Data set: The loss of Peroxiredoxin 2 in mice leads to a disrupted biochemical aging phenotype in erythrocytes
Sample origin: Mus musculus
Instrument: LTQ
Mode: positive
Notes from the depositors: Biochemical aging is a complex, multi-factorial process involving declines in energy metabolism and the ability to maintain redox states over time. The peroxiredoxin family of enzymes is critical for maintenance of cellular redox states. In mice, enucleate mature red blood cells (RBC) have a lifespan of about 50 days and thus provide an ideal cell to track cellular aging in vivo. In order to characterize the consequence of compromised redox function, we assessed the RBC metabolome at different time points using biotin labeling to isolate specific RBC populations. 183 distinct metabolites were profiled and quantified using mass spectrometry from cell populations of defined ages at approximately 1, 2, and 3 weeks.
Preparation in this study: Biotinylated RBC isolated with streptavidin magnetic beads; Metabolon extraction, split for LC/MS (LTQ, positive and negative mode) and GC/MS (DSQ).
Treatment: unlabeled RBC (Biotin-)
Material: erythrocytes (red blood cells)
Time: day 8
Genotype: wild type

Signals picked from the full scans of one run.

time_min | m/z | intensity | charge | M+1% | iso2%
4.76 | 621.5 | 1.6e5 | 1 | 36 | -
4.77 | 638.2 | 3.3e5 | 1 | 65 | -
4.77 | 631.4 | 2.2e5 | 1 | 14 | -
4.77 | 630.4 | 1.5e5 | - | - | -
4.77 | 528.4 | 1.2e5 | 1 | 27 | -
4.77 | 534.7 | 1.0e5 | - | - | -
4.77 | 535.7 | 1.0e5 | - | - | -
4.78 | 648.0 | 2.5e5 | - | - | -
4.78 | 640.3 | 1.6e5 | 1 | 24 | -
4.78 | 542.3 | 1.4e5 | - | - | -
4.78 | 536.5 | 1.1e5 | - | - | -
4.78 | 543.1 | 1.1e5 | - | - | -
4.78 | 655.9 | 3.3e5 | 1 | 65 | -
4.78 | 646.9 | 2.6e5 | - | - | -
4.78 | 549.6 | 2.1e5 | - | - | -
4.78 | 649.0 | 1.7e5 | 1 | 40 | 28
4.78 | 657.8 | 1.5e5 | 1 | 45 | -
4.78 | 551.0 | 1.4e5 | - | - | -
4.78 | 550.3 | 1.4e5 | - | - | -
4.78 | 171.2 | 1.3e5 | - | - | -
4.78 | 815.3 | 1.2e5 | 1 | 72 | -
4.78 | 188.1 | 1.1e5 | - | - | -
4.79 | 556.9 | 2.6e5 | - | - | -
4.79 | 557.7 | 2.1e5 | 1 | 52 | -
4.79 | 826.3 | 1.7e5 | 1 | 49 | -
4.79 | 661.0 | 1.3e5 | - | - | -
4.79 | 647.2 | 1.2e5 | - | - | -
4.79 | 158.2 | 1.1e5 | - | - | -
4.79 | 662.0 | 1.0e5 | - | - | -
4.80 | 673.4 | 3.9e5 | 1 | 62 | -
4.80 | 564.3 | 3.2e5 | - | - | -
4.80 | 565.0 | 2.6e5 | - | - | -
4.80 | 675.4 | 1.8e5 | 1 | 37 | -
4.80 | 566.0 | 1.7e5 | - | - | -
4.80 | 666.5 | 1.3e5 | 1 | 66 | -
4.80 | 668.3 | 9.6e4 | - | - | -
4.80 | 682.2 | 3.4e5 | 1 | 69 | -
4.80 | 579.8 | 2.9e5 | - | - | -
4.80 | 572.4 | 2.4e5 | - | - | -
4.80 | 692.1 | 2.3e5 | - | - | -
4.80 | 684.2 | 2.0e5 | 1 | 27 | -
4.80 | 573.2 | 1.5e5 | 1 | 55 | -
4.80 | 859.3 | 1.2e5 | - | - | -
4.80 | 671.9 | 1.2e5 | 1 | 63 | -
4.80 | 244.2 | 1.2e5 | - | - | -
4.81 | 579.0 | 3.5e5 | - | - | -
4.81 | 586.3 | 3.1e5 | - | - | -
4.81 | 691.1 | 3.1e5 | - | - | -
4.81 | 691.9 | 2.8e5 | 1 | 66 | -
4.81 | 587.2 | 2.8e5 | - | - | -
4.81 | 700.7 | 2.6e5 | - | - | -
4.81 | 588.0 | 1.8e5 | 1 | 31 | -
4.81 | 256.0 | 1.6e5 | 1 | 23 | -
4.81 | 696.3 | 1.6e5 | 1 | 29 | -
4.81 | 687.6 | 1.5e5 | - | - | -
4.81 | 583.7 | 1.3e5 | - | - | -
4.81 | 686.2 | 1.2e5 | - | - | -
4.81 | 705.6 | 1.1e5 | - | - | -
4.81 | 569.1 | 1.1e5 | - | - | -
4.81 | 576.1 | 1.0e5 | - | - | -
4.81 | 871.4 | 9.6e4 | 1 | 83 | -
4.82 | 594.6 | 4.1e5 | - | - | -
4.82 | 699.9 | 3.5e5 | - | - | -
4.82 | 708.8 | 2.9e5 | 1 | 56 | -
4.82 | 602.6 | 2.8e5 | - | - | -
4.82 | 882.5 | 1.3e5 | - | - | -
4.82 | 881.4 | 1.1e5 | - | - | -
4.82 | 616.3 | 1.9e6 | 1 | 47 | 12
4.82 | 593.7 | 5.1e5 | - | - | -
4.82 | 609.1 | 4.6e5 | 1 | 64 | 29
4.82 | 601.8 | 4.3e5 | - | - | -
4.82 | 600.9 | 4.1e5 | - | - | -
4.82 | 717.5 | 3.8e5 | 1 | 49 | -
4.82 | 726.4 | 3.4e5 | - | - | -
4.82 | 727.3 | 3.1e5 | - | - | -
4.82 | 614.3 | 2.2e5 | - | - | -
4.82 | 605.5 | 1.7e5 | - | - | -
4.82 | 714.1 | 1.6e5 | - | - | -
4.82 | 598.1 | 1.6e5 | 1 | 57 | -
4.82 | 715.1 | 1.4e5 | 1 | 54 | -
4.82 | 707.2 | 1.2e5 | - | - | -
4.82 | 448.0 | 9.5e4 | - | - | -
4.83 | 615.7 | 6.4e5 | - | - | -
4.83 | 735.1 | 3.3e5 | - | - | -
4.83 | 608.3 | 3.1e5 | - | - | -
4.83 | 736.1 | 2.8e5 | - | - | -
4.83 | 613.2 | 1.4e5 | - | - | -
4.83 | 722.9 | 1.2e5 | - | - | -
4.83 | 740.3 | 1.2e5 | - | - | -
4.83 | 604.1 | 1.1e5 | - | - | -
4.83 | 630.4 | 6.8e5 | - | - | -
4.83 | 623.1 | 5.8e5 | 1 | 56 | -
4.83 | 637.7 | 4.6e5 | - | - | -
4.83 | 752.7 | 4.1e5 | 1 | 46 | 26
4.83 | 743.9 | 4.1e5 | 1 | 55 | -
4.83 | 627.4 | 1.7e5 | - | - | -
4.83 | 620.5 | 1.2e5 | - | - | -
4.84 | 638.5 | 3.6e5 | - | - | -
4.84 | 645.0 | 3.1e5 | - | - | -
4.84 | 761.7 | 2.8e5 | 1 | 53 | -
4.84 | 639.4 | 2.6e5 | 1 | 46 | 8
4.84 | 631.7 | 2.3e5 | - | - | -
4.84 | 771.2 | 2.3e5 | 1 | 37 | -
4.84 | 763.4 | 1.8e5 | 1 | 35 | -
4.84 | 646.8 | 1.8e5 | - | - | -
4.84 | 653.1 | 1.6e5 | - | - | -
4.84 | 556.0 | 1.4e5 | - | - | -
4.84 | 654.0 | 1.3e5 | - | - | -
4.84 | 766.8 | 1.3e5 | - | - | -
4.84 | 634.9 | 1.3e5 | - | - | -
4.84 | 642.6 | 1.2e5 | 1 | 60 | -
4.84 | 635.9 | 1.0e5 | - | - | -
4.85 | 659.7 | 2.8e5 | - | - | -
4.85 | 645.9 | 2.2e5 | - | - | -
4.85 | 667.1 | 2.1e5 | - | - | -
4.85 | 770.3 | 2.0e5 | - | - | -
4.85 | 562.6 | 2.0e5 | 1 | 40 | -
4.85 | 568.0 | 1.7e5 | - | - | -
4.85 | 568.9 | 1.6e5 | 1 | 59 | -
4.85 | 660.4 | 1.6e5 | - | - | -
4.85 | 788.0 | 1.2e5 | - | - | -
4.85 | 561.7 | 1.1e5 | - | - | -
4.85 | 796.7 | 1.0e5 | - | - | -
4.85 | 649.4 | 9.9e4 | - | - | -
4.85 | 788.9 | 9.6e4 | - | - | -
4.85 | 557.1 | 9.5e4 | - | - | -
4.85 | 667.8 | 2.3e5 | 1 | 35 | -
4.85 | 675.9 | 2.0e5 | - | - | -
4.85 | 674.2 | 1.5e5 | - | - | -
4.85 | 586.9 | 1.4e5 | - | - | -
4.85 | 671.6 | 1.4e5 | - | - | -
4.85 | 674.9 | 1.3e5 | - | - | -
4.85 | 580.6 | 1.2e5 | - | - | -
4.85 | 575.9 | 1.2e5 | - | - | -
4.85 | 779.6 | 1.2e5 | - | - | -
4.85 | 394.5 | 1.1e5 | - | - | -
4.85 | 656.9 | 1.1e5 | 1 | 52 | -
4.85 | 662.2 | 1.0e5 | - | - | -
4.85 | 798.6 | 9.7e4 | - | - | -
4.86 | 696.4 | 1.7e5 | 1 | 66 | -
4.86 | 581.3 | 1.6e5 | 1 | 55 | -
4.86 | 682.4 | 1.4e5 | - | - | -
4.86 | 599.4 | 1.3e5 | - | - | -
4.86 | 683.3 | 1.2e5 | 1 | 45 | -
4.86 | 690.1 | 1.2e5 | - | - | -
4.86 | 606.4 | 1.1e5 | - | - | -
4.86 | 600.3 | 1.1e5 | - | - | -
4.86 | 574.5 | 1.1e5 | - | - | -
4.87 | 612.0 | 1.2e5 | - | - | -
4.87 | 606.0 | 9.7e4 | - | - | -
4.87 | 618.6 | 9.7e4 | - | - | -
4.90 | 186.2 | 4.0e5 | 1 | 17 | -
4.91 | 225.2 | 1.6e5 | 1 | 23 | 25
4.92 | 218.1 | 1.2e5 | 1 | 23 | -
4.94 | 344.3 | 2.4e5 | 1 | 28 | -
4.94 | 304.2 | 1.2e5 | - | - | -
4.94 | 288.3 | 1.8e5 | 1 | 22 | -
4.96 | 347.0 | 1.4e5 | 1 | 38 | -
4.96 | 346.1 | 1.3e5 | - | - | -
4.99 | 394.5 | 1.5e5 | - | - | -
5.04 | 332.3 | 2.1e5 | - | - | -
5.04 | 248.0 | 2.0e5 | 1 | 25 | 21
5.04 | 231.1 | 1.1e5 | - | - | -
5.04 | 253.2 | 9.4e4 | - | - | -
5.05 | 292.0 | 6.6e5 | 1 | 12 | 4
5.05 | 297.2 | 2.6e5 | 1 | 19 | -
5.05 | 372.4 | 2.0e5 | 1 | 35 | 13
5.06 | 810.9 | 2.6e5 | - | - | -
5.06 | 826.7 | 2.1e5 | - | - | -
5.06 | 605.4 | 1.1e5 | - | - | -
5.06 | 411.3 | 1.1e5 | - | - | -
5.07 | 300.2 | 5.9e5 | 1 | 22 | -
5.07 | 232.1 | 3.6e5 | 1 | 18 | -
5.07 | 263.9 | 3.3e5 | 1 | 13 | -
5.07 | 269.2 | 2.4e5 | 1 | 18 | -
5.07 | 215.1 | 2.1e5 | - | - | -
5.07 | 398.3 | 1.1e5 | - | - | -
5.08 | 291.2 | 1.6e5 | - | - | -
5.08 | 254.1 | 1.5e5 | - | - | -
5.08 | 337.2 | 1.3e5 | - | - | -
5.08 | 411.9 | 1.0e5 | - | - | -
5.08 | 237.2 | 9.4e4 | 1 | 27 | -
5.09 | 302.3 | 5.3e5 | 1 | 19 | -
5.09 | 424.4 | 3.1e5 | 1 | 33 | -
5.09 | 448.4 | 2.5e5 | 1 | 36 | -
5.09 | 332.0 | 1.3e5 | - | - | -
5.09 | 286.0 | 1.1e5 | - | - | -
5.09 | 432.0 | 3.3e6 | 1 | 25 | 6
5.09 | 437.2 | 7.0e5 | 1 | 26 | 5
5.09 | 474.1 | 2.9e5 | 1 | 26 | 10
5.09 | 845.6 | 1.9e5 | - | - | -
5.09 | 851.0 | 1.4e5 | 1 | 56 | -
5.10 | 431.3 | 4.0e5 | - | - | -
5.10 | 446.1 | 1.2e5 | 1 | 34 | -
5.11 | 234.0 | 1.2e5 | - | - | -
5.11 | 217.1 | 1.1e5 | - | - | -
5.11 | 239.2 | 1.1e5 | - | - | -
5.11 | 400.3 | 1.6e6 | 1 | 30 | 5
5.12 | 426.4 | 9.9e5 | 1 | 29 | -
5.12 | 417.2 | 3.4e5 | 1 | 42 | -
